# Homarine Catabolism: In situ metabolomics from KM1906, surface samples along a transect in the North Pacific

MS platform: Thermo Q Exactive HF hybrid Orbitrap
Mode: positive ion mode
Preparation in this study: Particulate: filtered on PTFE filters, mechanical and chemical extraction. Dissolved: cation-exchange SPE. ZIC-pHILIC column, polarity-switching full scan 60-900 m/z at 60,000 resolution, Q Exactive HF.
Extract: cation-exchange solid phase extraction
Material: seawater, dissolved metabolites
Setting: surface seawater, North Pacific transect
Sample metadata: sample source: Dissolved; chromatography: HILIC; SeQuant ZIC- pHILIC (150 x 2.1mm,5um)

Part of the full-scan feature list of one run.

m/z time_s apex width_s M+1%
303.915 1068 1.2e5 18 -
278.862 1068 6.5e4 16 -
597.792 1068 4.7e4 12 -
602.747 1068 4.0e4 14 -
298.959 1068 3.8e4 12 -
77.039 1068 3.6e4 9 -
569.828 1068 3.1e4 16 -
325.885 1068 2.5e4 15 -
540.741 1068 2.3e4 11 -
151.097 1068 1.9e4 29 -
522.817 1068 1.7e4 19 -
497.832 1069 1.2e5 11 -
776.740 1069 8.1e4 9 -
502.787 1069 7.6e4 11 -
285.964 1069 6.7e4 18 -
341.862 1069 5.2e4 19 -
798.721 1069 5.1e4 10 -
535.780 1069 3.8e4 8 -
808.632 1069 2.9e4 11 -
562.720 1069 2.7e4 13 -
258.930 1069 2.0e4 19 -
67.042 1069 1.8e4 19 -
793.766 1070 6.1e4 8 -
771.784 1070 4.6e4 9 -
264.893 1070 4.4e4 14 -
542.890 1070 4.3e4 10 -
576.806 1070 3.5e4 8 -
759.713 1070 3.1e4 9 -
521.818 1070 2.6e4 10 -
786.651 1070 2.6e4 9 -
574.825 1070 2.5e4 9 -
581.761 1070 2.5e4 15 -
366.911 1070 2.3e4 17 -
381.854 1070 2.2e4 19 -
359.872 1070 1.9e4 18 -
400.900 1070 1.8e4 16 -
185.154 1070 1.8e4 66 -
484.832 1070 1.7e4 8 -
619.773 1070 1.6e4 9 -
539.843 1070 1.6e4 14 -
536.841 1071 1.0e5 12 -
347.879 1071 7.4e4 22 -
300.844 1071 6.4e4 20 -
754.757 1071 6.2e4 9 -
781.695 1071 5.2e4 11 -
803.677 1071 5.1e4 9 -
322.826 1071 3.8e4 21 -
592.836 1071 3.5e4 10 -
624.729 1071 3.1e4 14 -
516.864 1071 3.0e4 12 -
788.811 1071 2.8e4 8 -
352.937 1071 2.5e4 17 -
531.885 1071 2.3e4 7 -
340.268 1071 2.2e4 34 -
495.849 1071 2.1e4 15 -
439.884 1071 1.7e4 13 -
590.715 1072 2.5e4 17 -
183.102 1072 1.8e4 37 -
547.845 1073 4.1e4 12 -
423.915 1073 2.3e4 17 -
93.070 1073 1.5e4 21 -
97.040 1074 8.2e4 22 -
344.929 1074 3.7e4 15 -
106.066 1074 2.7e4 7 -
357.892 1074 2.7e4 22 -
99.067 1074 2.6e4 13 -
603.743 1074 2.5e4 13 -
303.903 1074 2.0e4 47 -
84.045 1074 1.8e4 59 -
229.199 1074 1.8e4 47 -
462.147 1074 1.8e4 92 -
213.279 1074 1.8e4 75 -
82.066 1074 1.7e4 9 -
150.128 1074 1.6e4 15 -
85.051 1075 7.6e4 9 -
137.057 1075 6.2e4 11 -
96.056 1075 6.2e4 15 -
159.022 1075 6.1e4 10 -
127.073 1075 5.3e4 14 -
120.056 1075 5.0e4 21 -
69.045 1075 4.4e4 20 -
123.056 1075 4.3e4 17 -
113.046 1075 3.6e4 8 -
107.061 1075 3.3e4 6 -
97.051 1075 2.7e4 19 -
86.097 1075 1.9e4 10 -
228.105 1075 1.9e4 46 -
159.149 1075 1.6e4 114 -
584.791 1076 2.7e4 19 -
113.060 1076 1.9e4 60 -
412.816 1076 1.7e4 13 -
108.056 1076 1.6e4 15 -
362.848 1077 8.9e4 23 -
363.844 1077 3.2e4 21 -
70.041 1077 2.2e4 23 -
195.088 1077 2.0e4 77 -
144.081 1077 2.0e4 20 -
328.834 1077 8.3e4 27 -
384.829 1077 4.4e4 12 -
480.818 1077 2.9e4 7 -
369.861 1077 2.9e4 10 -
286.874 1077 2.5e4 20 -
640.787 1077 2.3e4 28 -
124.039 1077 2.3e4 62 -
198.185 1077 2.2e4 35 -
135.067 1077 2.1e4 28 -
173.081 1077 1.6e4 26 -
77.039 1078 4.5e4 7 -
178.123 1078 1.7e4 225 -
185.117 1079 2.2e4 40 -
356.280 1079 2.2e4 16 -
213.077 1079 2.0e4 37 -
108.045 1079 1.9e4 21 -
368.827 1079 1.9e4 15 -
109.065 1079 1.8e4 45 -
440.906 1079 1.6e4 10 -
234.116 1079 1.6e4 21 -
420.332 1080 2.3e4 33 -
323.910 1080 1.8e4 15 -
75.094 1080 1.7e4 59 -
104.107 1080 1.7e4 77 -
86.061 1081 1.0e5 183 -
85.077 1081 4.1e4 42 -
186.185 1081 2.3e4 89 -
304.937 1081 1.7e4 7 -
100.051 1081 1.6e4 30 -
77.039 1082 4.4e4 19 -
136.076 1082 1.8e4 47 -
216.159 1083 1.9e4 141 -
537.166 1083 1.7e4 16 -
164.971 1083 1.7e4 5 -
392.960 1085 2.1e4 108 -
202.933 1085 2.0e4 20 -
215.164 1085 1.6e4 170 -
169.086 1086 2.1e4 62 -
362.929 1089 1.9e4 69 -
67.042 1090 1.8e4 65 -
208.127 1090 1.5e4 8 -
474.894 1090 5.8e4 186 -
395.920 1090 3.6e4 83 -
207.018 1090 2.0e4 155 -
318.939 1091 4.9e4 63 -
174.113 1091 2.0e4 93 -
479.863 1092 2.1e4 29 -
72.045 1095 1.7e4 40 -
200.201 1095 1.6e4 17 -
333.056 1096 1.8e4 47 -
442.814 1097 2.2e4 16 -
93.070 1097 1.8e4 13 -
386.819 1099 7.5e4 12 -
462.855 1099 2.2e4 14 -
387.913 1099 1.7e4 14 -
359.881 1100 7.4e4 13 -
261.143 1100 2.0e4 108 -
202.144 1100 1.8e4 170 -
408.800 1101 3.7e4 10 -
430.783 1101 1.8e4 7 -
415.877 1101 1.8e4 12 -
354.926 1102 1.1e5 13 -
334.090 1102 2.1e4 36 -
399.847 1102 1.8e4 13 -
464.797 1102 1.7e4 8 -
303.903 1102 1.7e4 34 -
124.097 1102 1.6e4 114 -
249.185 1103 1.7e4 116 -
77.039 1104 4.1e4 12 -
101.079 1105 1.7e4 28 -
214.984 1106 1.9e4 82 -
211.170 1107 1.8e4 21 -
440.906 1107 1.7e4 89 -
404.859 1108 1.8e4 128 -
582.839 1109 1.6e4 19 -
475.894 1110 2.1e4 77 -
186.953 1111 3.4e4 63 -
136.950 1112 5.6e4 44 -
140.959 1113 4.7e4 41 -
261.121 1113 1.6e4 74 -
175.119 1115 2.6e4 40 -
380.900 1115 1.6e4 8 -
438.843 1120 1.6e4 17 -
480.860 1120 1.5e4 13 -
188.948 1121 1.7e4 16 -
390.964 1124 2.2e4 52 -
77.039 1128 4.3e4 29 -
356.280 1128 2.1e4 55 -
462.147 1128 1.6e4 51 -
335.978 1130 2.0e4 114 -
323.910 1130 1.8e4 57 -
171.959 1133 1.6e4 31 -
552.871 1135 2.2e4 41 -
176.962 1135 1.7e4 38 -
482.837 1135 2.1e4 89 -
209.154 1135 1.6e4 25 -
111.039 1136 1.7e4 17 -
128.082 1137 1.6e4 24 -
398.913 1138 2.1e4 8 -
166.065 1138 1.9e4 236 -
300.928 1139 1.9e4 137 -
506.853 1139 1.6e4 79 -
340.268 1140 1.9e4 43 -
